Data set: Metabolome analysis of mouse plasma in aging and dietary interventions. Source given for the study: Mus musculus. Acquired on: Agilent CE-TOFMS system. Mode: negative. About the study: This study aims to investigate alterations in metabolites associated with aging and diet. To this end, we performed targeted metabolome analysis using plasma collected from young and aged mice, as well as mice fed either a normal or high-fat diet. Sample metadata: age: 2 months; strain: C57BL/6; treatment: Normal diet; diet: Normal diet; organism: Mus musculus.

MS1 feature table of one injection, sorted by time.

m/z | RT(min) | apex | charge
194.984 | 23.17 | 2.3e3 | -
118.971 | 23.17 | 1.6e3 | -
121.728 | 23.17 | 1.6e3 | -
61.632 | 23.19 | 1.6e3 | -
58.972 | 23.20 | 4.4e3 | -
92.526 | 23.20 | 2.0e3 | -
121.522 | 23.20 | 1.7e3 | -
91.036 | 23.22 | 2.2e3 | -
121.317 | 23.22 | 2.0e3 | -
60.121 | 23.25 | 9.0e3 | -
118.704 | 23.25 | 1.7e3 | -
118.927 | 23.25 | 1.7e3 | -
682.022 | 23.25 | 1.7e3 | -
120.984 | 23.26 | 2.6e3 | -
58.842 | 23.27 | 4.6e3 | -
58.673 | 23.28 | 4.1e3 | -
118.022 | 23.29 | 1.8e3 | -
92.190 | 23.30 | 4.8e3 | -
120.173 | 23.31 | 7.4e3 | -
122.042 | 23.31 | 2.9e3 | -
118.660 | 23.31 | 1.7e3 | -
134.047 | 23.33 | 2.6e3 | -
120.428 | 23.35 | 4.4e3 | -
121.772 | 23.35 | 1.6e3 | -
120.754 | 23.36 | 2.9e3 | -
62.032 | 23.36 | 2.3e3 | -
61.144 | 23.38 | 2.4e3 | -
121.253 | 23.38 | 2.1e3 | -
60.555 | 23.39 | 3.8e3 | -
60.745 | 23.39 | 3.1e3 | -
682.027 | 23.39 | 1.7e3 | -
94.992 | 23.40 | 1.5e3 | -
59.918 | 23.41 | 7.7e3 | -
121.361 | 23.41 | 2.0e3 | -
106.021 | 23.42 | 1.8e3 | -
89.024 | 23.42 | 1.6e3 | -
61.824 | 23.42 | 1.5e3 | -
61.090 | 23.44 | 3.3e3 | -
61.167 | 23.44 | 2.5e3 | -
121.740 | 23.44 | 1.6e3 | -
